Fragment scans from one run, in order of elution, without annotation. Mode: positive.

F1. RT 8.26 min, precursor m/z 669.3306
181.0264 | 173
189.0315 | 31
245.0940 | 75
283.1099 | 119
313.1205 | 298
339.1724 | 31
369.1829 | 1000
370.1863 | 38
383.1990 | 34
501.1443 | 39
557.2071 | 550
613.2701 | 978
614.2758 | 59
669.3327 | 458

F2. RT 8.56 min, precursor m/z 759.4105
164.9206 | 29
184.0732 | 174
189.0315 | 41
241.0623 | 86
245.0940 | 142
301.1569 | 29
345.1470 | 20
371.1978 | 29
401.2083 | 1000
639.4528 | 24
677.4022 | 56
701.3576 | 142

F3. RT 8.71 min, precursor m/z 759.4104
164.9202 | 22
184.0733 | 132
189.0319 | 45
241.0621 | 84
245.0938 | 215
283.2623 | 36
301.1547 | 29
401.2086 | 1000
677.4025 | 64
701.3580 | 127

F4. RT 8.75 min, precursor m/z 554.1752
371.0798 | 1000
469.0632 | 104
491.3134 | 85
493.3557 | 86
494.1328 | 95
495.3693 | 149
496.4682 | 142
518.6289 | 85
519.3381 | 134
521.3068 | 84
522.5911 | 160
535.5657 | 205
536.4802 | 651
537.3864 | 887

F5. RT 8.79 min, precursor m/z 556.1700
297.3233 | 56
311.3295 | 42
325.2056 | 45
371.2421 | 216
372.1542 | 185
373.1050 | 1000
395.3345 | 59
497.4477 | 108
521.3224 | 128
524.2913 | 44
537.3844 | 464
538.4609 | 330
539.2501 | 527
547.9160 | 115

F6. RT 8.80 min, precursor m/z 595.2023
295.1872 | 32
316.2015 | 38
393.3202 | 62
407.1616 | 36
409.3432 | 42
419.3229 | 27
435.4170 | 36
510.3001 | 64
523.4912 | 43
535.2657 | 28
537.4282 | 46
559.4837 | 156
576.5169 | 70
577.4569 | 1000

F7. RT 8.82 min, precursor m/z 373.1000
215.1177 | 27
252.1881 | 33
266.9980 | 76
267.9990 | 39
268.9961 | 294
270.9721 | 38
283.0498 | 53
283.2632 | 111
285.0099 | 248
286.0096 | 159
287.0070 | 1000
301.0605 | 68
341.0364 | 66
357.0679 | 986

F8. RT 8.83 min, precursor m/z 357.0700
91.0573 | 20
266.9997 | 44
267.9980 | 37
268.9958 | 192
270.9746 | 38
285.0091 | 150
286.0102 | 138
287.0067 | 634
341.0370 | 28
357.0677 | 1000

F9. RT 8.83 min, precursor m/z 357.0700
247.2755 | 36
267.0047 | 191
267.9421 | 191
268.9603 | 1000
270.9815 | 218
283.3545 | 49
285.0474 | 87
286.0431 | 85
286.9682 | 760
288.1664 | 112
295.3596 | 42
297.2100 | 47
339.2483 | 127
341.0070 | 113

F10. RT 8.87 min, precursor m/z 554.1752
371.1004 | 1000
465.3822 | 130
491.4406 | 110
494.2634 | 65
495.3243 | 98
496.4992 | 55
507.4506 | 73
519.0269 | 172
522.7125 | 69
524.8384 | 160
535.5505 | 125
536.4543 | 187
537.3728 | 563
537.9813 | 98

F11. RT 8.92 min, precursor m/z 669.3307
181.0262 | 185
189.0312 | 27
227.0470 | 36
245.0938 | 81
283.1096 | 121
313.1202 | 298
339.1720 | 31
353.1877 | 30
369.1826 | 1000
383.1985 | 34
501.1440 | 39
557.2065 | 561
613.2695 | 919
669.3322 | 418

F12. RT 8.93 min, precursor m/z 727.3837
411.0642 | 118
546.4141 | 792
607.4550 | 265
623.1261 | 325
624.2525 | 1000
639.1307 | 130
641.2876 | 126
642.4337 | 762
644.5472 | 224
645.3653 | 657
667.4247 | 488
668.5412 | 186
669.3477 | 999
709.6265 | 235

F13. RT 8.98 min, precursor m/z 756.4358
181.0263 | 41
245.0943 | 24
283.1097 | 51
313.1201 | 167
320.0855 | 26
369.1825 | 494
383.1978 | 22
501.1451 | 21
538.2509 | 30
557.2064 | 395
613.2692 | 1000
669.3318 | 604

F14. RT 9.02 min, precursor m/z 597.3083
318.1765 | 47
319.2489 | 57
403.4790 | 97
404.3780 | 337
425.4095 | 56
497.4530 | 107
515.3058 | 51
537.3257 | 52
539.2364 | 112
544.4187 | 209
561.4669 | 64
578.4896 | 110
579.3976 | 1000
580.4857 | 60

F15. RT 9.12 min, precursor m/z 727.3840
449.3080 | 169
471.2526 | 99
546.2520 | 271
563.2779 | 102
623.1353 | 142
624.2228 | 423
645.4651 | 446
667.3885 | 366
668.4287 | 252
669.4567 | 1000
695.4509 | 141
708.7531 | 239
709.5947 | 370
710.4208 | 300

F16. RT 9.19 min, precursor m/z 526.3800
184.0423 | 224
185.0331 | 90
186.0332 | 56
506.3823 | 33
507.3698 | 280
508.3593 | 1000

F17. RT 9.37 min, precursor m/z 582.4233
283.2987 | 79
353.1934 | 37
354.1817 | 102
371.2690 | 32
441.7061 | 130
523.5214 | 43
524.2860 | 1000
525.2317 | 94
526.2352 | 297
527.2426 | 23
564.4402 | 109
565.4915 | 354

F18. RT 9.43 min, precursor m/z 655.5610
373.2070 | 433
375.0565 | 771
444.3851 | 327
524.3713 | 778
570.4225 | 359
571.1418 | 232
573.3631 | 433
595.2163 | 257
596.7858 | 295
597.5565 | 367
598.4482 | 238
599.2560 | 677
637.4316 | 795
638.4662 | 1000

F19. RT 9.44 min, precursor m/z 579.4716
185.1936 | 62
377.4232 | 185
403.3773 | 32
421.4598 | 39
518.3065 | 57
519.3731 | 47
520.2744 | 41
521.2774 | 31
542.5760 | 32
543.5639 | 107
560.5336 | 131
561.5579 | 1000
562.8506 | 34
579.4657 | 104

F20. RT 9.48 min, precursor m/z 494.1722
184.0731 | 160
279.1445 | 97
363.1771 | 106
385.4307 | 175
409.2603 | 489
420.2400 | 111
431.0567 | 136
441.4369 | 208
445.1451 | 354
461.4643 | 219
466.7574 | 158
475.5448 | 837
476.3989 | 1000
477.2499 | 328

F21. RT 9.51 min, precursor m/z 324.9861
153.1414 | 124
209.2335 | 1000
224.1598 | 160
238.2661 | 487
250.1890 | 90
251.2800 | 103
254.2906 | 223
265.1530 | 142
267.1877 | 206
278.2679 | 427
279.1340 | 561
280.0869 | 123
289.3338 | 118
307.3526 | 653

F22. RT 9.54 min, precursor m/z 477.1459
329.3851 | 41
333.2479 | 51
349.3629 | 40
361.2688 | 69
395.1477 | 41
417.3351 | 65
419.2231 | 98
423.2582 | 82
431.3527 | 141
433.1798 | 49
441.2780 | 463
458.3879 | 78
459.3066 | 1000
460.2728 | 149

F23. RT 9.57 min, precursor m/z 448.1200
147.0646 | 50
149.0449 | 299
150.0440 | 148
151.0418 | 171
163.0149 | 53
227.0380 | 60
298.2824 | 53
327.9841 | 116
342.0207 | 162
343.0149 | 438
344.0164 | 951
360.0277 | 266
361.0272 | 450
362.0262 | 1000

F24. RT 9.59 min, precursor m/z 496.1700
104.1068 | 460
184.0732 | 1000
313.2731 | 26
475.4298 | 20
478.3286 | 117

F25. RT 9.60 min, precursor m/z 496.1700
184.0664 | 259
411.1340 | 21
478.3192 | 1000
479.2882 | 145

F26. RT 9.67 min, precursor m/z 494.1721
283.3394 | 109
406.4136 | 28
409.1466 | 31
412.1569 | 37
434.3665 | 25
450.3942 | 103
458.2593 | 33
475.5545 | 136
476.4406 | 192
477.3713 | 1000

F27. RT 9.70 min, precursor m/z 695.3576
358.2606 | 287
397.2604 | 234
413.1296 | 369
576.4731 | 244
590.4714 | 211
597.2736 | 183
613.2643 | 280
620.4738 | 240
621.4756 | 213
635.4202 | 367
637.3355 | 548
651.4540 | 363
663.2863 | 180
677.5037 | 1000

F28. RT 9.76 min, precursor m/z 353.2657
135.0177 | 89
151.1292 | 165
233.2190 | 112
237.2145 | 103
261.3134 | 157
266.1082 | 299
279.2502 | 136
293.2196 | 129
297.1978 | 119
307.2858 | 137
308.3281 | 113
311.3192 | 88
335.2261 | 1000
336.3339 | 167

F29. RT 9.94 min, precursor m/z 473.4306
107.1164 | 62
131.1155 | 118
149.0912 | 103
163.0842 | 196
173.1232 | 447
191.1548 | 159
198.1941 | 112
209.1830 | 191
226.1798 | 162
227.2293 | 57
228.2728 | 269
244.0891 | 1000
314.3571 | 65
417.2864 | 141

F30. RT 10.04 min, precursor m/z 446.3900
297.2401 | 107
360.7274 | 267
386.2379 | 71
387.4419 | 73
388.2684 | 73
389.1917 | 77
400.9158 | 89
402.1303 | 79
404.4970 | 95
411.3315 | 102
428.2765 | 332
429.2456 | 513
430.0788 | 1000
431.1783 | 74

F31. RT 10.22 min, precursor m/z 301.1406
108.9484 | 61
161.0604 | 146
200.0102 | 61
212.1965 | 73
216.1150 | 150
219.0805 | 185
234.2889 | 58
241.2842 | 74
242.1278 | 57
243.1289 | 55
257.2621 | 107
259.1791 | 257
269.2260 | 163
283.2667 | 1000

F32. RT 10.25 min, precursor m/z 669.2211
428.9646 | 272
434.1949 | 225
565.0561 | 320
573.3573 | 316
584.1644 | 498
587.0430 | 1000
609.3089 | 790
611.2661 | 888
613.3254 | 914
627.4833 | 263
633.7320 | 400
645.5229 | 210
650.5750 | 716
651.5695 | 285

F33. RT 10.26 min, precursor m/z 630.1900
223.0313 | 324
224.0640 | 135
225.0270 | 312
355.1675 | 171
357.1683 | 178
371.0765 | 716
372.1681 | 400
373.1543 | 1000
445.0623 | 153
446.2132 | 124
447.1332 | 645
595.1179 | 539
612.5324 | 110
613.3071 | 156

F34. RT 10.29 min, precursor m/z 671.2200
419.3658 | 236
446.2324 | 180
449.0286 | 218
503.1752 | 204
510.2618 | 229
549.6097 | 1000
568.3514 | 175
586.7540 | 302
589.1462 | 173
610.8506 | 502
614.1822 | 183
629.2717 | 231
639.4366 | 272
653.3672 | 325

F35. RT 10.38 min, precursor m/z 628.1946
207.0750 | 38
209.0422 | 30
223.0507 | 385
225.0922 | 36
241.1713 | 39
297.1470 | 39
355.0672 | 179
371.1213 | 1000
389.1744 | 22
445.1066 | 368
593.1080 | 362
610.6641 | 24
611.3018 | 55

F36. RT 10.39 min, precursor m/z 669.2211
463.3619 | 101
481.3551 | 93
571.3561 | 118
587.3915 | 201
605.4681 | 131
608.9921 | 127
611.4759 | 164
624.9371 | 185
637.6232 | 231
639.5146 | 92
643.8997 | 91
647.0382 | 170
651.5180 | 1000
652.5246 | 215

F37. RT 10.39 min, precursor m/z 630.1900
223.1259 | 458
224.1316 | 93
225.1670 | 263
356.2699 | 76
357.2646 | 109
371.2099 | 582
372.1887 | 283
373.1120 | 1000
446.2339 | 160
447.1923 | 236
594.3661 | 63
595.2200 | 397
600.7202 | 62
612.5917 | 213

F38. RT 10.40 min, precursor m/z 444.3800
177.0693 | 210
257.0469 | 414
325.3355 | 240
341.1382 | 495
359.1217 | 500
359.8767 | 354
361.1535 | 211
363.0633 | 828
384.1937 | 409
388.3628 | 273
401.0038 | 211
426.4463 | 530
427.3435 | 634
429.2220 | 1000

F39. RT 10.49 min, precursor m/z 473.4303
163.1477 | 207
173.0923 | 344
175.1017 | 158
181.1405 | 153
193.2125 | 147
198.1563 | 343
209.1368 | 125
226.1846 | 134
228.2166 | 857
244.1277 | 1000
286.2393 | 822
314.2019 | 249
315.2900 | 159
417.2579 | 326

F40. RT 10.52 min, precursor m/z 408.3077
220.1810 | 307
221.1646 | 1000
222.1595 | 182
249.1527 | 296
250.1381 | 833
266.2606 | 482
294.1568 | 136
323.0678 | 240
326.9728 | 317
334.3350 | 159
348.1527 | 311
362.3242 | 767
390.2825 | 570
391.2879 | 266

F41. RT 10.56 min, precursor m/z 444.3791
241.0781 | 398
324.7628 | 624
348.0143 | 303
359.1123 | 722
360.0615 | 272
362.2478 | 290
362.9550 | 949
371.0961 | 303
384.2231 | 293
387.2267 | 350
402.1307 | 356
426.3912 | 499
427.3438 | 1000
428.8211 | 337

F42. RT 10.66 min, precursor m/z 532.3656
369.0364 | 138
417.7115 | 107
447.1284 | 375
448.0503 | 179
451.1180 | 214
472.2287 | 219
473.2104 | 262
474.3878 | 122
486.5034 | 88
495.5013 | 102
496.5741 | 224
513.7919 | 382
514.4625 | 804
515.4281 | 1000

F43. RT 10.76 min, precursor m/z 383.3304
107.0559 | 68
157.0655 | 94
163.0837 | 103
211.0806 | 73
213.1328 | 69
225.1692 | 79
247.2876 | 214
253.1920 | 57
285.2633 | 60
301.1346 | 115
323.1513 | 240
325.2054 | 56
365.2996 | 1000
366.2540 | 83

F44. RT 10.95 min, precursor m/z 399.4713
109.1008 | 59
122.0004 | 57
143.0107 | 119
180.0461 | 51
199.0730 | 537
213.0543 | 450
220.7722 | 48
287.7299 | 55
296.2942 | 253
310.3093 | 64
311.2947 | 1000
353.3218 | 90
376.4548 | 113
381.3151 | 265

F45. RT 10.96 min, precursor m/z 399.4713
199.0494 | 127
245.2187 | 33
255.2616 | 60
296.2705 | 91
299.1457 | 961
300.1940 | 60
311.2577 | 1000
339.3030 | 30
353.2953 | 81
355.1021 | 30
358.4352 | 631
376.4194 | 102
381.2743 | 354
382.2615 | 69

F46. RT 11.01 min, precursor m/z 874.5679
533.5499 | 294
577.3322 | 226
662.4995 | 339
674.5757 | 224
698.8442 | 250
789.1334 | 973
790.1940 | 597
792.1591 | 623
793.0150 | 387
814.5790 | 350
815.7086 | 555
816.7651 | 559
856.3610 | 1000
857.5323 | 425

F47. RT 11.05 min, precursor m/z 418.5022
128.9539 | 44
202.0719 | 21
216.1545 | 21
219.1270 | 21
274.9103 | 56
376.4558 | 1000
377.4591 | 213

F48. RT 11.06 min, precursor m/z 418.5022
333.1126 | 36
358.4438 | 1000
360.9030 | 22
376.3920 | 139
377.4131 | 45
383.4183 | 33
400.3759 | 46
401.3416 | 300

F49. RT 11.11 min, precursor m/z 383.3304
157.1458 | 38
163.1723 | 41
175.1705 | 41
213.2698 | 33
239.2718 | 39
243.2322 | 32
247.2698 | 69
271.2394 | 57
323.2401 | 1000
324.3012 | 268
340.3386 | 31
341.1969 | 107
342.2516 | 42
365.3145 | 483

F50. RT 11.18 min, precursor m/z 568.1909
128.9540 | 59
149.0447 | 170
223.0637 | 308
225.0418 | 79
237.0795 | 703
281.0513 | 354
285.0104 | 190
299.0617 | 407
341.0194 | 56
344.9759 | 75
355.0700 | 1000
359.0308 | 76
371.1073 | 61
415.0392 | 111

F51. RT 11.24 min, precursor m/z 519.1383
131.1660 | 49
147.0656 | 153
149.0450 | 809
167.0559 | 140
221.0845 | 140
223.0639 | 85
239.0931 | 64
281.0511 | 1000
299.0617 | 998
326.9661 | 215
341.0183 | 131
344.9761 | 352
359.0314 | 165
415.0360 | 242

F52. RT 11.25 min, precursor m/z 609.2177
295.1951 | 271
323.2425 | 771
324.3764 | 1000
342.3479 | 215
452.2552 | 222
523.5610 | 358
524.3158 | 830
525.3956 | 333
527.3505 | 676
551.4039 | 420
573.7753 | 234
590.6495 | 382
591.4908 | 445
592.4489 | 419

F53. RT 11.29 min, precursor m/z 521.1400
264.2621 | 30
281.0458 | 165
282.0064 | 104
283.0752 | 236
299.0392 | 73
300.0695 | 58
301.1016 | 93
417.0396 | 26
502.4839 | 139
503.4673 | 75
505.0647 | 1000

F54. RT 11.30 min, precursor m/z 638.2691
355.1361 | 41
371.1493 | 390
503.1640 | 111
519.0513 | 1000
553.1357 | 101
578.0261 | 35
578.8929 | 36
579.8970 | 58
580.7009 | 39
581.4794 | 52
582.3323 | 469
603.4745 | 32
619.8927 | 57
621.5018 | 56

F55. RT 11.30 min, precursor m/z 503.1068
147.0655 | 156
149.0448 | 1000
167.0554 | 189
221.0845 | 226
239.0951 | 105
264.2675 | 29
281.0508 | 770
299.0616 | 774
326.9656 | 209
341.0180 | 177
344.9763 | 427
359.0282 | 184
399.0025 | 24
415.0364 | 475

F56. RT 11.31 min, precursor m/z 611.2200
312.6649 | 162
355.1417 | 97
356.2023 | 234
493.1539 | 256
520.1287 | 109
526.0501 | 298
527.2495 | 567
529.1786 | 348
539.8398 | 205
553.4931 | 313
566.9421 | 130
579.4270 | 193
593.3965 | 1000
594.4493 | 501

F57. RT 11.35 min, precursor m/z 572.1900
372.8700 | 135
374.0294 | 36
375.0560 | 178
487.1324 | 173
490.1062 | 29
512.2242 | 31
513.1646 | 47
515.2269 | 40
522.0150 | 75
523.0725 | 1000
553.4901 | 65
554.5176 | 124
555.4385 | 85
563.6882 | 40

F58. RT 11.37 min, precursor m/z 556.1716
128.9538 | 55
207.0320 | 50
223.0638 | 1000
225.0434 | 338
264.2679 | 58
266.9981 | 46
281.0511 | 686
285.0097 | 184
297.0826 | 95
299.0610 | 570
355.0699 | 750
362.6820 | 27
371.0981 | 44
537.5681 | 44

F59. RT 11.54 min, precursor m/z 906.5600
354.9705 | 276
429.1570 | 448
821.6042 | 1000
822.5191 | 234
824.2908 | 566
825.2608 | 543
846.3323 | 259
847.3557 | 279
848.4597 | 216
862.5674 | 235
863.5764 | 136
874.5442 | 140
888.5641 | 556
889.6820 | 479

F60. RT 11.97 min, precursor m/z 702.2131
149.0448 | 66
223.0637 | 320
225.0429 | 87
266.9989 | 45
281.0515 | 281
285.0094 | 290
299.0613 | 206
313.6956 | 44
341.0177 | 298
355.0701 | 1000
359.0286 | 384
429.0889 | 130
619.4045 | 123
620.4020 | 57

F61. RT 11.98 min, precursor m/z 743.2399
184.0967 | 521
477.3385 | 267
623.5919 | 364
624.9943 | 325
645.3673 | 333
657.4989 | 740
658.3192 | 275
661.3833 | 1000
681.3049 | 431
683.2857 | 892
684.4097 | 669
685.4236 | 642
699.1093 | 418
725.4016 | 665

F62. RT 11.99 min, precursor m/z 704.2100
222.9546 | 190
224.9802 | 198
354.9897 | 155
357.0881 | 180
371.0062 | 319
372.0683 | 192
373.0848 | 309
429.0232 | 260
430.9875 | 520
445.0634 | 438
446.0242 | 284
447.0334 | 874
668.4229 | 333
669.1037 | 1000

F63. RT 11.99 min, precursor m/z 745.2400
184.2009 | 1000
483.5479 | 151
625.4826 | 789
629.1570 | 194
639.4331 | 341
659.8831 | 402
663.4264 | 662
685.7752 | 205
687.6030 | 464
689.4066 | 157
701.3160 | 296
702.7523 | 561
712.1750 | 165
727.3972 | 478

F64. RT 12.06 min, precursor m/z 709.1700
626.4197 | 1000

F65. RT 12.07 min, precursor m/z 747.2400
184.0991 | 1000
375.9796 | 446
524.2661 | 342
574.4189 | 384
625.2638 | 359
627.6973 | 371
661.7427 | 570
662.8008 | 441
665.4492 | 716
687.3248 | 779
689.3825 | 590
715.5632 | 660
729.4714 | 559
730.3044 | 686

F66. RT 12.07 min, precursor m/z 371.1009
111.0439 | 41
129.0547 | 51
149.0449 | 39
223.0652 | 20
266.9993 | 314
268.9766 | 29
281.0517 | 59
285.0097 | 1000
299.0624 | 63
339.0385 | 40
355.0699 | 684

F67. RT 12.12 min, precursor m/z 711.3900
625.4178 | 333
626.4219 | 1000
653.3325 | 58

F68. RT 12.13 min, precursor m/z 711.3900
454.3424 | 33
457.2866 | 25
625.4952 | 295
626.4472 | 1000
628.6113 | 27
629.5757 | 30
651.3486 | 30
653.2505 | 507
654.1102 | 43
693.5530 | 54

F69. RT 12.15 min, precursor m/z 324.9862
123.1058 | 106
137.0265 | 112
209.2001 | 704
210.2030 | 340
224.2034 | 154
238.2184 | 353
240.2302 | 120
254.3046 | 138
264.9319 | 174
267.1855 | 200
283.2826 | 109
306.2545 | 186
307.1523 | 1000
308.1959 | 146

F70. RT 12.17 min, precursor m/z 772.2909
184.1647 | 213
429.2679 | 311
445.1133 | 343
687.2151 | 721
689.5676 | 272
690.3841 | 235
711.7143 | 227
712.6060 | 231
713.5071 | 303
714.6978 | 355
731.3550 | 320
732.5869 | 245
754.5662 | 427
755.7436 | 1000

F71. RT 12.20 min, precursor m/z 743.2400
184.0794 | 562
598.7974 | 340
623.6044 | 670
625.4052 | 549
645.5267 | 431
658.0769 | 654
659.0472 | 371
660.8524 | 919
661.5869 | 799
665.3207 | 254
672.9300 | 310
683.3074 | 1000
685.4565 | 785
725.2532 | 984

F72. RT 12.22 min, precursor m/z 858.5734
575.0727 | 133
742.3580 | 333
771.4634 | 169
773.2996 | 1000
774.0313 | 278
776.2971 | 602
777.2798 | 769
796.0748 | 139
798.3533 | 441
799.6600 | 358
801.3248 | 240
815.6194 | 266
840.0170 | 230
840.6826 | 528

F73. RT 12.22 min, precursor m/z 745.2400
184.1376 | 307
604.8154 | 123
625.4597 | 1000
645.3229 | 93
659.5010 | 102
660.3939 | 563
663.4573 | 383
684.9578 | 139
685.7148 | 346
686.7166 | 147
687.3969 | 177
709.6305 | 165
727.4775 | 524
728.6316 | 126

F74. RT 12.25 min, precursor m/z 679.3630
248.1572 | 161
594.2906 | 159
597.0864 | 303
619.4751 | 401
620.4025 | 249
621.4332 | 828
623.3076 | 179
633.6153 | 170
635.4193 | 166
647.4751 | 156
660.2606 | 296
661.4603 | 1000
662.4460 | 412
670.7719 | 253

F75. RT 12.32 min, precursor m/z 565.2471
215.1488 | 33
241.1436 | 46
271.1345 | 109
279.0490 | 52
335.0981 | 214
453.0526 | 73
509.1602 | 1000

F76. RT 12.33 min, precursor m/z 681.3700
323.1503 | 34
561.3148 | 44
565.1703 | 64
596.1777 | 168
596.9295 | 37
598.9603 | 69
599.7922 | 67
620.6603 | 75
621.3063 | 256
622.2305 | 1000
623.4728 | 202
639.2334 | 41
662.8919 | 59
673.1384 | 48

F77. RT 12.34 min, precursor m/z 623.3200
147.1168 | 43
148.1201 | 21
189.1649 | 14
244.9979 | 39
295.1079 | 14
296.1128 | 17
321.0287 | 15
377.0917 | 35
378.0952 | 33
433.1541 | 181
434.1580 | 318
435.1598 | 126
510.1852 | 14
623.3169 | 1000

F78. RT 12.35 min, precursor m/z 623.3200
242.1555 | 56
271.1611 | 75
272.1592 | 98
273.1637 | 57
335.0991 | 65
336.1596 | 103
337.1417 | 91
433.1416 | 145
434.1308 | 206
435.1389 | 59
510.1817 | 194
511.1507 | 338
566.2875 | 326
567.2339 | 1000

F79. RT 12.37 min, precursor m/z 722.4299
617.5902 | 87
626.3993 | 92
637.5048 | 441
639.5261 | 267
640.7106 | 268
641.3844 | 90
659.1973 | 109
661.4006 | 118
662.2917 | 198
663.2542 | 140
664.5817 | 160
704.6209 | 236
705.4937 | 667
722.4268 | 1000

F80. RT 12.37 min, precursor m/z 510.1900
223.0518 | 1000
224.0553 | 445
237.0793 | 162
239.0759 | 103
241.0623 | 115
279.1142 | 225
280.1176 | 158
297.1248 | 94
298.1286 | 51
397.0605 | 122
398.0629 | 106
453.1227 | 463
454.1261 | 551
510.1887 | 751

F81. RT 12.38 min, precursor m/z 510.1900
223.0890 | 142
224.0704 | 68
237.0801 | 144
238.1330 | 62
239.0942 | 142
279.1464 | 86
280.1872 | 47
397.1467 | 26
398.1555 | 28
453.1712 | 775
454.1705 | 986
460.1832 | 48
461.1503 | 1000
492.5098 | 23

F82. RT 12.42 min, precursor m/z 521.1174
207.0658 | 54
223.0744 | 600
225.1162 | 75
281.0830 | 1000
282.2895 | 30
283.1116 | 37
297.0834 | 498
299.0271 | 762
366.4341 | 29
489.0941 | 36
502.5336 | 849
503.2825 | 838
504.3490 | 31
505.2051 | 29

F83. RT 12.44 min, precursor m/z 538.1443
101.8701 | 24
104.1067 | 1000
104.9448 | 24
128.9544 | 37
156.8393 | 26
159.9851 | 27
167.9796 | 45
184.0726 | 132
195.1609 | 27
390.8570 | 27
477.2684 | 68
509.1746 | 48

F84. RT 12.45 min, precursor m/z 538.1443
168.0796 | 52
326.3009 | 25
453.0418 | 47
453.9756 | 47
457.0032 | 44
477.2623 | 201
478.3448 | 34
479.1691 | 44
480.2984 | 52
481.1850 | 55
505.3531 | 52
519.6088 | 28
521.0348 | 1000
527.1827 | 30

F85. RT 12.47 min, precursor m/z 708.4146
138.8693 | 39
271.2040 | 64
335.1819 | 55
374.6772 | 41
384.8501 | 38
433.1510 | 65
453.1344 | 43
509.1847 | 265
557.7280 | 43
565.2429 | 65
621.3107 | 1000
623.4056 | 82
626.4185 | 94
654.0102 | 42

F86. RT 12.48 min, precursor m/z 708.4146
621.3506 | 1000
623.3077 | 57
626.5533 | 108
647.5639 | 24
648.9531 | 23
649.6568 | 21
690.6721 | 32
691.5987 | 76

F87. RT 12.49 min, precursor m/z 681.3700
262.2368 | 657
263.2550 | 280
500.4527 | 808
501.5506 | 1000
519.4894 | 419
596.0472 | 265
599.2511 | 390
599.9012 | 324
607.3024 | 222
618.1448 | 222
622.3325 | 252
623.3201 | 991
636.9992 | 409
673.0449 | 222

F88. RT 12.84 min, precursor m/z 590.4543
504.9670 | 201
505.8990 | 141
508.0011 | 134
508.9752 | 141
527.7149 | 54
530.1562 | 55
531.2679 | 118
532.4517 | 136
533.2811 | 77
546.0888 | 60
546.9525 | 56
572.4331 | 604
573.4380 | 1000
582.1313 | 114

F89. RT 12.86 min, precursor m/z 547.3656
279.2194 | 65
393.4055 | 104
419.1133 | 76
461.9873 | 74
463.0536 | 126
465.0067 | 246
465.9877 | 69
487.1548 | 184
488.1846 | 118
489.3032 | 137
501.2376 | 70
528.5192 | 435
529.5880 | 1000
530.4274 | 238

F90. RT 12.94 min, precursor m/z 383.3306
149.1425 | 83
157.1172 | 129
163.1564 | 163
239.1197 | 86
245.2292 | 71
247.2007 | 217
253.2152 | 73
271.2437 | 129
299.0052 | 82
301.1295 | 151
323.1664 | 166
325.1810 | 104
365.2433 | 1000
366.2668 | 122

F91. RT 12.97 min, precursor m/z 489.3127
128.9535 | 136
321.1248 | 207
377.1872 | 1000
400.9855 | 44
418.9960 | 23
433.2495 | 235
457.3619 | 31

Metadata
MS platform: LTQ Velos ETD
Study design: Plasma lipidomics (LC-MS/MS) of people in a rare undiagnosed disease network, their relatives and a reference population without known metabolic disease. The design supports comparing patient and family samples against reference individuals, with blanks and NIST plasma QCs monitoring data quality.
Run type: pooled QC
Method: LC-MS/MS lipidomics positive mode
Dataset: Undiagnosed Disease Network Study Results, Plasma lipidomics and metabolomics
